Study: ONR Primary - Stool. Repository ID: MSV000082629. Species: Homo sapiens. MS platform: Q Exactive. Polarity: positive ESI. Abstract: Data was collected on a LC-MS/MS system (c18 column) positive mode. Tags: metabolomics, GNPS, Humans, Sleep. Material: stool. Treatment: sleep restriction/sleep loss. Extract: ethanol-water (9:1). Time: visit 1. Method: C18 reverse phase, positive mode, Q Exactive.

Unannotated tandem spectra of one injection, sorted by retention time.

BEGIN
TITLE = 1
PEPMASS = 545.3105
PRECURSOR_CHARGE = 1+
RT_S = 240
M/Z	INTENSITY %
545.3171	44
422.2390	17
421.2353	100
420.2258	32
406.2115	20
298.1663	18
297.1592	62
272.1501	4
271.1434	46
229.0364	4
END

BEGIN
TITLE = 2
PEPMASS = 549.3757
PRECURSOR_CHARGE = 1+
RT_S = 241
M/Z	INTENSITY %
549.3822	100
305.2462	8
273.7290	7
179.8832	7
END

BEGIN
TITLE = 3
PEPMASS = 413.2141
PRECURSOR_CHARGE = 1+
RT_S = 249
M/Z	INTENSITY %
413.2133	100
313.2603	2
286.8852	2
133.1007	2
126.0911	2
105.0691	2
81.0699	2
70.0656	2
67.0444	1
55.0548	1
END

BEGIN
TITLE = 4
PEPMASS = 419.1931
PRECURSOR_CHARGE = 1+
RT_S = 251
M/Z	INTENSITY %
419.1924	77
383.2943	4
365.2825	3
295.1412	55
294.1365	100
294.1077	23
235.1219	5
188.0688	9
147.0648	5
120.0802	7
END

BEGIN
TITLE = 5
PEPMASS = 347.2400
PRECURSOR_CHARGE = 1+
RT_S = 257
M/Z	INTENSITY %
287.1737	10
258.0648	6
240.0544	21
224.1266	6
223.1208	57
202.2516	4
194.0812	46
180.1020	100
168.0653	8
157.1642	4
END

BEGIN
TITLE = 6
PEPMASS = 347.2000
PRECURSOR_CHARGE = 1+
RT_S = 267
M/Z	INTENSITY %
347.1956	48
302.1574	11
301.1540	100
286.1304	10
241.1338	9
228.1264	5
227.1173	7
194.0810	19
180.1016	24
152.0707	7
END

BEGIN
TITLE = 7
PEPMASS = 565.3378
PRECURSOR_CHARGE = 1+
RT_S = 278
M/Z	INTENSITY %
497.1149	4
462.8143	3
440.2544	6
304.1711	3
303.1700	38
180.1017	100
158.0957	3
124.0755	19
END

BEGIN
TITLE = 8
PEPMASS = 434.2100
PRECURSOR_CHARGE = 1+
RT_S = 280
M/Z	INTENSITY %
404.7409	4
339.3455	4
311.1371	15
310.1287	32
309.1232	100
289.1527	5
124.0757	20
121.1011	4
119.0857	4
109.1004	4
END

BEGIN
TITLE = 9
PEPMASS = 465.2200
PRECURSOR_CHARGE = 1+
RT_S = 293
M/Z	INTENSITY %
465.2254	100
301.1570	8
249.1122	7
193.8756	7
149.0599	12
148.8217	7
109.1014	8
END

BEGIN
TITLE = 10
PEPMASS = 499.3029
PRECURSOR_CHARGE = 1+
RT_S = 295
M/Z	INTENSITY %
499.3012	100
459.7680	7
112.0868	63
90.9069	7
70.0655	94
END

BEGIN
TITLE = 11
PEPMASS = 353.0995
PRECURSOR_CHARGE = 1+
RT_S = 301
M/Z	INTENSITY %
353.0993	100
230.1399	1
END

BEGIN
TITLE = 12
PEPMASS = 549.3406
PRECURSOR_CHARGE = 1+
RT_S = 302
M/Z	INTENSITY %
439.9001	5
396.0629	4
300.1816	16
299.1752	5
257.1643	30
246.0523	4
180.1018	100
150.0902	4
134.0962	14
120.0803	4
END

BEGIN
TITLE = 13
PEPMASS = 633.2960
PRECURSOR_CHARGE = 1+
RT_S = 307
M/Z	INTENSITY %
633.2971	14
508.2142	15
367.1542	17
365.1371	21
349.1429	60
347.1278	100
341.1254	13
329.1196	29
224.0593	18
180.1019	8
END

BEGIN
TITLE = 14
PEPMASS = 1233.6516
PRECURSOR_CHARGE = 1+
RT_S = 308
M/Z	INTENSITY %
1191.6138	9
550.3227	9
337.1523	15
335.1336	31
325.1529	13
315.1657	17
314.1520	7
313.1515	100
224.0659	47
202.0836	75
END

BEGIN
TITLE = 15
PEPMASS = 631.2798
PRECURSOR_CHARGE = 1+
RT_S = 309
M/Z	INTENSITY %
631.2835	10
365.1378	9
359.1274	7
348.1309	9
347.1272	100
341.1269	9
329.1190	36
240.0540	20
222.0440	7
180.1017	6
END

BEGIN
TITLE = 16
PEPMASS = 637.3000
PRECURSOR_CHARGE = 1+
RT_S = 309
M/Z	INTENSITY %
516.5257	3
347.1327	25
336.1355	4
335.1341	100
313.1504	24
230.2798	3
224.0657	96
212.0660	16
211.0573	6
180.1027	5
END

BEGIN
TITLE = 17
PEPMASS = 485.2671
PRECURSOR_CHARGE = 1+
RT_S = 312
M/Z	INTENSITY %
463.2140	7
431.3168	3
426.1951	6
414.3101	10
413.3044	15
162.1124	100
107.0856	2
85.0286	3
70.0653	4
60.0812	3
END

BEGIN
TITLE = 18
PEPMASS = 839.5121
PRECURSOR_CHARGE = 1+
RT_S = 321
M/Z	INTENSITY %
774.0489	6
576.9347	6
447.2218	6
443.1833	9
430.2128	9
429.2079	88
412.2019	7
411.1982	100
409.1820	25
154.1703	5
END

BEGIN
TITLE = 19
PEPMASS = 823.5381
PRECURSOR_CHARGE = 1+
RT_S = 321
M/Z	INTENSITY %
449.2561	28
431.2455	100
413.2350	86
395.2287	14
339.8432	7
END

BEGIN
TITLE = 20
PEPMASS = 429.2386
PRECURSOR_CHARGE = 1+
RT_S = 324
M/Z	INTENSITY %
429.2397	100
362.9283	2
159.1176	3
151.0755	3
121.1010	3
119.0856	3
109.1012	2
107.0848	3
95.0853	4
81.0700	4
END

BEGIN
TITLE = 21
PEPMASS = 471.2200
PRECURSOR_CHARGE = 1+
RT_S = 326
M/Z	INTENSITY %
471.2249	3
465.2534	3
447.2415	4
436.2514	10
435.2482	100
413.2677	12
80.9480	49
END

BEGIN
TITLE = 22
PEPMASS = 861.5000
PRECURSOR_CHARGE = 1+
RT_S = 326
M/Z	INTENSITY %
655.9252	7
471.3070	48
471.2242	29
435.2487	100
413.2664	44
375.9563	6
351.3896	6
320.8705	6
135.9350	6
80.9480	14
END

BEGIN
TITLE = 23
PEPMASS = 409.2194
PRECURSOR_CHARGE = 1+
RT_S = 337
M/Z	INTENSITY %
409.2147	100
189.1638	8
139.1117	10
133.1010	9
121.1010	8
109.1014	9
95.0856	8
81.0702	9
79.0543	7
69.0703	13
END

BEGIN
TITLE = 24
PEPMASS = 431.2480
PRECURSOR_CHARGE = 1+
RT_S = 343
M/Z	INTENSITY %
431.2465	100
414.2384	10
413.2358	88
396.2290	3
395.2258	10
266.2731	2
261.0908	3
151.0755	3
137.0595	11
95.0854	3
END

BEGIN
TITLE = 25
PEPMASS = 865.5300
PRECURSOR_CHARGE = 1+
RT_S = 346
M/Z	INTENSITY %
473.2403	36
437.2643	16
203.9655	2
82.9452	5
80.9480	100
END

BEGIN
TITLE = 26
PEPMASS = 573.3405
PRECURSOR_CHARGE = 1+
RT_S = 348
M/Z	INTENSITY %
573.3391	8
327.1678	31
315.1672	64
300.2611	5
299.2572	11
203.0866	5
202.0836	100
158.0812	6
148.0731	20
146.0573	15
END

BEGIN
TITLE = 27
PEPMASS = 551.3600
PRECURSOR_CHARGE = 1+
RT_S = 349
M/Z	INTENSITY %
299.1714	2
259.1799	43
180.1017	100
159.9360	2
136.1121	38
126.0905	2
124.0758	3
END

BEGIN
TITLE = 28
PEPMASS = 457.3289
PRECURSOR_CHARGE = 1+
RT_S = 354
M/Z	INTENSITY %
457.3284	100
291.0567	6
191.1798	6
172.0340	5
165.0912	14
149.0951	8
147.1168	8
109.1009	11
107.0854	8
95.0855	13
END

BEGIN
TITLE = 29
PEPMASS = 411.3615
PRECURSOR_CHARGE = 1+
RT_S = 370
M/Z	INTENSITY %
411.3666	50
203.1432	21
189.1272	87
175.1118	80
161.1326	8
149.0961	100
109.1013	10
95.0856	9
83.0857	24
81.0699	16
END

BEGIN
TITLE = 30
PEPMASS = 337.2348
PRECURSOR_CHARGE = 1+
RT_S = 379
M/Z	INTENSITY %
337.2347	100
269.9653	6
229.0217	5
158.9361	5
81.0698	8
69.0702	5
67.0542	4
END
